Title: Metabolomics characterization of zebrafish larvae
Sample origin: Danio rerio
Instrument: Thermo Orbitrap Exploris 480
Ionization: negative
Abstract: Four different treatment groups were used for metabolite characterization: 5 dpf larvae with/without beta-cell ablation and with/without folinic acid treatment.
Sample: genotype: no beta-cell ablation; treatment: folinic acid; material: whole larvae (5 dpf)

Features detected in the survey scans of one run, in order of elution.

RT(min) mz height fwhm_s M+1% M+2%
4.07 438.299 5.5e4 6 - -
4.09 199.011 3.8e5 5 - -
4.09 233.030 3.6e5 35 - -
4.09 112.999 2.4e5 5 - -
4.09 461.114 2.3e5 6 20 -
4.09 192.067 2.0e5 7 - -
4.09 183.016 2.0e5 5 - -
4.09 137.036 1.7e5 7 - -
4.09 167.837 1.6e5 10 - -
4.09 115.004 1.5e5 10 - -
4.09 617.273 1.4e5 7 38 -
4.09 205.035 1.3e5 7 - -
4.09 210.077 1.3e5 5 - -
4.09 178.087 1.3e5 7 - -
4.09 132.900 1.2e5 10 - -
4.09 300.040 1.1e5 5 - -
4.09 314.066 1.1e5 33 - -
4.09 112.015 1.0e5 5 - -
4.09 171.832 1.0e5 9 - -
4.09 100.934 9.7e4 3 - -
4.09 864.522 9.7e4 12 - -
4.09 173.046 9.6e4 7 - -
4.09 328.045 9.2e4 12 - -
4.09 212.067 8.8e4 7 - -
4.09 812.500 8.0e4 10 - -
4.09 167.035 8.0e4 8 - -
4.09 208.098 6.6e4 6 - -
4.09 176.028 6.4e4 27 - -
4.09 230.013 6.0e4 6 - -
4.09 322.003 5.7e4 5 - -
4.09 784.493 5.7e4 20 - -
4.10 180.067 2.8e5 7 - -
4.10 187.024 2.7e5 40 - -
4.10 208.061 1.5e5 9 - -
4.10 251.081 1.0e5 7 - -
4.10 445.162 8.9e4 4 - -
4.10 223.075 8.4e4 7 - -
4.10 475.172 8.1e4 4 - -
4.10 259.130 7.1e4 19 - -
4.10 263.104 6.3e4 6 - -
4.10 352.013 5.9e4 5 - -
4.11 278.090 5.4e5 26 27 -
4.11 356.099 3.4e5 10 13 -
4.11 210.044 2.8e5 6 - -
4.11 489.303 8.8e4 5 - -
4.11 276.055 6.7e4 5 - -
4.11 440.120 6.0e4 6 - -
4.11 120.020 5.5e4 9 - -
4.12 154.026 5.5e5 6 - -
4.12 255.028 4.0e5 35 - -
4.12 104.025 3.4e5 32 - -
4.12 277.096 3.3e5 20 15 44
4.12 162.023 2.6e5 10 - -
4.12 130.957 2.6e5 27 - -
4.12 487.306 2.1e5 18 - -
4.12 168.037 1.3e5 10 - -
4.12 218.970 8.3e4 9 - -
4.13 234.080 3.9e5 27 13 7
4.13 153.086 3.7e5 39 - -
4.13 115.040 1.8e5 12 - -
4.13 232.048 1.6e5 12 - -
4.13 169.834 1.6e5 10 - -
4.13 153.869 1.4e5 9 - -
4.13 280.036 1.3e5 5 - -
4.13 165.099 9.3e4 10 - -
4.13 201.077 9.3e4 20 - -
4.13 155.866 9.0e4 9 - -
4.13 896.547 6.9e4 13 - -
4.13 139.897 5.5e4 39 - -
4.14 88.004 4.2e5 8 - -
4.14 166.051 2.3e5 10 - -
4.14 893.544 1.6e5 10 57 -
4.15 116.929 4.3e5 22 - -
4.15 158.082 7.7e4 10 - -
4.16 274.068 6.9e4 17 - -
4.16 869.545 6.0e4 23 59 -
4.18 144.067 1.4e5 12 - -
4.18 263.044 7.7e4 17 - -
4.19 117.056 4.0e5 12 8 -
4.19 138.067 1.4e5 53 - -
4.20 257.025 1.4e5 30 - -
4.21 103.015 1.1e5 19 - -
4.21 194.050 9.9e4 8 - -
4.22 101.024 2.9e5 9 - -
4.22 187.072 6.4e4 12 - -
4.23 106.041 1.4e5 82 - -
4.24 141.020 1.4e5 16 - -
4.24 131.010 9.4e4 10 - -
4.24 144.030 5.9e4 10 - -
4.26 79.030 4.7e5 13 - -
4.26 117.056 2.8e5 23 - -
4.26 237.017 1.2e5 35 - -
4.27 116.929 4.6e5 5 - -
4.27 221.039 1.3e5 82 - -
4.28 193.086 3.3e5 14 - -
4.28 248.973 1.5e5 130 - -
4.28 829.607 1.1e5 63 57 -
4.28 148.092 5.8e4 9 - -
4.29 159.030 1.2e5 41 - -
4.30 242.123 2.6e5 18 - -
4.30 208.935 2.5e5 5 - -
4.30 201.040 2.1e5 35 - -
4.30 219.051 2.0e5 33 - -
4.30 277.086 1.4e5 24 - -
4.30 103.015 1.2e5 28 - -
4.30 194.906 1.1e5 3 - -
4.30 342.109 1.1e5 25 - -
4.30 137.986 8.3e4 17 - -
4.31 171.030 8.9e4 33 - -
4.34 174.964 7.4e4 20 - -
4.34 115.015 6.8e4 22 - -
4.35 172.958 7.0e4 4 - -
4.35 239.014 6.2e4 14 - -
4.35 202.091 5.5e4 12 - -
4.36 158.021 8.3e4 14 - -
4.37 79.030 5.4e5 4 - -
4.37 105.038 1.1e5 29 - -
4.37 128.010 6.5e4 12 - -
4.38 244.046 6.8e4 29 - -
4.39 201.113 4.2e5 20 - -
4.39 201.027 1.4e5 17 - -
4.39 895.559 7.8e4 40 - -
4.40 88.004 4.6e5 12 - -
4.40 293.176 1.7e5 128 - -
4.40 187.061 9.7e4 17 - -
4.41 116.929 4.7e5 22 - -
4.41 297.059 2.0e5 18 - -
4.41 234.048 1.8e5 21 - -
4.41 369.965 5.6e4 14 - -
4.43 161.936 1.2e5 15 - -
4.44 480.120 7.7e4 18 - -
4.45 469.134 5.2e5 11 21 -
4.45 296.090 5.1e5 29 11 -
4.45 235.060 4.3e5 18 - -
4.45 836.516 2.2e5 61 - -
4.45 352.043 2.2e5 27 - -
4.45 420.098 1.7e5 19 24 -
4.45 819.529 9.9e4 35 - -
4.45 373.078 8.7e4 24 - -
4.45 611.157 6.1e4 18 - -
4.45 292.022 6.1e4 18 - -
4.45 215.073 5.6e4 18 - -
4.46 99.009 5.9e5 3 - -
4.46 88.004 4.3e5 4 - -
4.46 159.939 1.9e5 25 - -
4.46 259.112 1.6e5 37 - -
4.46 184.001 1.5e5 48 - -
4.46 635.195 1.2e5 13 - -
4.46 357.080 9.2e4 18 - -
4.46 256.236 5.9e4 55 - -
4.48 79.030 5.6e5 24 - -
4.48 294.062 2.7e5 28 - -
4.48 204.942 8.7e4 18 - -
4.48 178.037 6.1e4 20 - -
4.48 280.031 5.9e4 19 - -
4.49 362.072 1.9e5 28 - -
4.49 73.522 9.7e4 28 - -
4.49 354.040 9.3e4 18 - -
4.49 591.181 7.3e4 8 - -
4.49 294.118 6.2e4 5 - -
4.49 149.994 6.1e4 22 - -
4.50 243.034 1.2e5 18 - -
4.52 294.067 1.9e5 23 - -
4.53 162.077 5.5e4 12 - -
4.54 846.548 1.7e5 38 - -
4.54 93.021 1.6e5 18 - -
4.54 564.344 6.0e4 23 - -
4.55 188.952 6.5e4 45 - -
4.55 227.202 5.6e4 54 - -
4.57 222.063 9.4e4 28 - -
4.58 80.965 3.0e5 3 - -
4.58 208.986 2.5e5 44 - -
4.58 226.012 6.0e4 33 - -
4.59 109.041 2.0e5 29 - -
4.59 122.025 1.3e5 12 - -
4.59 206.068 6.4e4 25 - -
4.59 338.074 6.0e4 16 - -
4.59 230.998 6.0e4 26 - -
4.59 863.563 5.5e4 11 - -
4.62 151.040 1.7e5 69 - -
4.62 119.035 1.1e5 38 - -
4.62 405.104 6.0e4 20 - -
4.63 283.264 3.3e5 83 - -
4.63 845.545 3.0e5 40 - -
4.63 849.548 9.2e4 25 - -
4.63 259.076 9.2e4 21 - -
4.63 760.492 8.4e4 26 - -
4.63 862.560 7.7e4 37 - -
4.63 811.511 5.7e4 30 - -
4.63 253.217 5.5e4 7 - -
4.64 346.046 4.7e5 10 - -
4.65 146.025 1.1e5 73 - -
4.68 129.019 4.8e5 18 - -
4.68 406.067 4.3e5 11 18 -
4.68 111.009 3.5e5 16 - -
4.68 189.004 9.8e4 16 - -
4.68 294.056 7.7e4 11 - -
4.68 105.017 7.1e4 26 - -
4.68 347.027 6.5e4 17 - -
4.68 347.049 5.9e4 7 - -
